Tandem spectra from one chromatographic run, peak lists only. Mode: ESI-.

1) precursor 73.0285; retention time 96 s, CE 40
72.9922/6
73.0284/100

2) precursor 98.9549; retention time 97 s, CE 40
55.0178/2
71.0124/1
78.9576/1
80.9620/2
81.9519/2
98.9540/100

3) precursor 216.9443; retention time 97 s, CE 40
86.0236/8
87.0075/2
87.0267/3
87.0548/2
88.0393/3
96.9588/61
99.9243/12
100.9326/16
110.9530/3
115.9192/7
116.0704/5
116.9273/100
126.9482/2
128.9636/3
129.1018/2
130.0857/9
143.1179/4
145.0981/2
154.9442/7
172.0608/3
172.9533/2
173.0656/8
173.0923/8
187.1079/12
198.9334/8
199.8498/10
216.9450/15

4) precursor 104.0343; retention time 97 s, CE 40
72.0080/50
74.0236/100
104.0340/51

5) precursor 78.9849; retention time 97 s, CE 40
63.9613/100
78.9849/16

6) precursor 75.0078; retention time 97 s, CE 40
72.9918/5
75.0076/100

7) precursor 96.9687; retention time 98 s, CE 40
78.9580/100
79.9563/17

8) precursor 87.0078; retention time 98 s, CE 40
70.4298/6
75.0665/8
81.6926/7
87.0068/100

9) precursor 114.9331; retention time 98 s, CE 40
63.0809/1
71.0127/15
71.0494/1
97.9302/18
114.9329/100

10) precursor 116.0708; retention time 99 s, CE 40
99.9246/100
116.0704/61

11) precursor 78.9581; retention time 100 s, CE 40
63.9613/100
78.9579/44

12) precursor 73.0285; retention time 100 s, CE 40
72.9918/10
73.0283/100

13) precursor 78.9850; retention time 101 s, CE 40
63.9613/100
78.9849/16

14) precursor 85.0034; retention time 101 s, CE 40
55.0181/1
57.9923/5
69.0331/1
85.0032/100

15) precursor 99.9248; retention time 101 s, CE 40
99.9246/100
99.9555/1
99.9848/1
100.0017/1
100.0389/1

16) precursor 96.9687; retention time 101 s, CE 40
78.9580/100
79.9563/18

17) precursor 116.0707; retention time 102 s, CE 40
99.9246/100
116.0700/38

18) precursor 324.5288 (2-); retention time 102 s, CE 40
55.4762/3
74.0238/5
78.9581/61
80.9642/6
87.6555/2
88.0394/3
96.9686/12
102.3289/3
110.0356/21
110.9831/3
111.0189/100
124.0754/2
128.0343/9
133.0143/29
150.0412/79
158.9233/7
174.9793/8
181.9807/3
211.0006/18
212.0033/3
224.8615/3
227.1054/4
234.0791/3
324.5311/6
326.0310/8
423.9940/3
522.6433/3
538.0370/6

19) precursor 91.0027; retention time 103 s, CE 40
52.6253/100
59.7814/91
60.7495/90
65.8507/88
84.7587/94

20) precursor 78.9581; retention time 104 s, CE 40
63.9613/100
78.9579/43

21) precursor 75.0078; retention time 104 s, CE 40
64.0140/1
72.9916/4
75.0076/100

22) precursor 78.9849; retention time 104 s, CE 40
63.9613/100
78.9848/15

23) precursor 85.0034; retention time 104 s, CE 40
55.0181/1
57.9924/5
80.0010/1
85.0033/100

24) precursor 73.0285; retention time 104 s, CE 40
56.9034/1
73.0283/100

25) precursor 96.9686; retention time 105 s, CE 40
78.9579/100
79.9563/16

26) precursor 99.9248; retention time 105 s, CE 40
99.9246/100
99.9845/1
100.0029/1

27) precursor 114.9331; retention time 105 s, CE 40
71.0126/14
71.0489/1
97.9301/19
99.9241/1
114.9328/100

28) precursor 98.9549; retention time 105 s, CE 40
55.0178/2
71.0125/1
78.9579/1
80.9620/2
81.9517/2
98.9540/100

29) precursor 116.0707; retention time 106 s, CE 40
99.9246/100
116.0702/46

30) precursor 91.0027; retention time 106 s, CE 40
50.0894/90
52.8734/100

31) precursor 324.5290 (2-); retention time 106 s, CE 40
74.0239/3
78.9580/45
96.9688/9
110.0346/11
111.0189/100
122.0239/2
124.6318/3
128.0348/8
133.0145/18
150.0408/59
150.0671/4
158.9250/6
174.9798/7
211.0010/13
216.8127/4
216.8538/2
234.0874/2
305.4798/5
305.5525/3
324.5312/7
326.0310/5
362.0530/2
424.0087/4
490.3378/2
538.0364/7

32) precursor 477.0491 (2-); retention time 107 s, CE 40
67.0291/3
78.9579/100
96.9693/18
108.0194/3
110.0349/27
111.0189/74
128.0339/15
133.0145/24
146.0459/4
150.0412/44
158.9248/26
174.9797/20
192.9906/4
210.9994/15
254.9557/2
272.9560/7
304.0380/4
305.0165/3
322.0448/3
326.0332/5
344.0428/3
401.0421/3
401.5250/21
417.1347/7
421.0331/5
421.5259/5
424.0111/3
560.3850/3

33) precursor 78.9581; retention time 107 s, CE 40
63.9613/100
78.9579/38

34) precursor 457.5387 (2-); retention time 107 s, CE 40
78.9578/53
96.9698/9
110.0345/15
111.0186/100
127.0494/2
128.0338/4
158.9240/17
174.9801/9
192.9904/3
211.0009/10
272.9567/5
304.0298/2
305.0189/2
402.0189/8
419.0343/2
457.5358/14
610.0665/4
804.0448/4

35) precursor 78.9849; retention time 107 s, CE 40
63.9612/100
78.9847/16

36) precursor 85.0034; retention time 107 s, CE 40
57.9922/5
85.0031/100

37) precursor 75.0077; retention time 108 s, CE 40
72.9920/5
75.0076/100

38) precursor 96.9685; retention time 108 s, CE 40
78.9580/100
79.9563/17

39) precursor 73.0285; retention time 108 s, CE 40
64.9951/1
73.0283/100

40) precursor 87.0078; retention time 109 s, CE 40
59.0128/7
87.0067/100

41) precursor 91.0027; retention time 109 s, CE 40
90.9321/81
91.0287/100

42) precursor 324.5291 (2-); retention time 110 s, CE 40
74.0237/4
78.9580/45
80.9638/3
96.9680/9
108.0180/3
110.0344/12
111.0189/100
128.0338/8
129.1012/3
133.0140/16
150.0137/4
150.0409/57
151.0453/3
158.9244/3
174.9794/6
192.9900/3
198.7133/3
210.9997/12
219.4428/4
226.1166/3
244.1254/5
280.1412/3
305.5166/3
324.5290/9
326.0320/5
344.0367/4
362.0517/4
538.0353/7

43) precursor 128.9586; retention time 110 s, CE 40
80.9645/7
82.0284/34
84.0439/13
85.0284/100
101.0232/21

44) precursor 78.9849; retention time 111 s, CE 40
63.9612/100
78.9848/16

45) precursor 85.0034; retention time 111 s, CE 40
57.9922/6
68.0012/1
85.0032/100

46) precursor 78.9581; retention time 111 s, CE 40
63.9613/100
78.9579/32

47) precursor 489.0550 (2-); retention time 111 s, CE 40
78.9579/100
96.9687/15
107.0357/5
110.0353/10
111.0190/62
128.0339/10
133.0142/22
134.0460/76
134.0685/6
150.0409/42
158.9247/27
174.9803/19
192.9910/6
211.0017/15
214.5722/17
240.1354/4
272.9577/5
305.4953/18
344.0381/7
413.0414/7
413.5306/17
421.5285/8
424.0080/6
433.0433/5
471.1944/5
489.0570/34
634.0889/4
822.1674/4

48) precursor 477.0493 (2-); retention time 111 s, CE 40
78.9580/100
96.9687/16
110.0351/26
111.0189/78
128.0341/32
129.0369/6
133.0139/21
146.0449/6
147.0472/5
150.0406/52
158.9248/29
164.0708/4
174.9794/14
192.9915/8
211.0003/22
272.9568/8
304.0324/6
305.4924/5
344.0492/5
383.7101/4
401.5192/20
417.1324/13
421.0370/8
421.5241/12
795.4263/4

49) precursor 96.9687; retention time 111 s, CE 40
78.9579/100
79.9563/16

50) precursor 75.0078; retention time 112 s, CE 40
62.9291/1
72.9916/5
75.0076/100

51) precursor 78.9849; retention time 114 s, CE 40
63.9613/100
78.9848/15
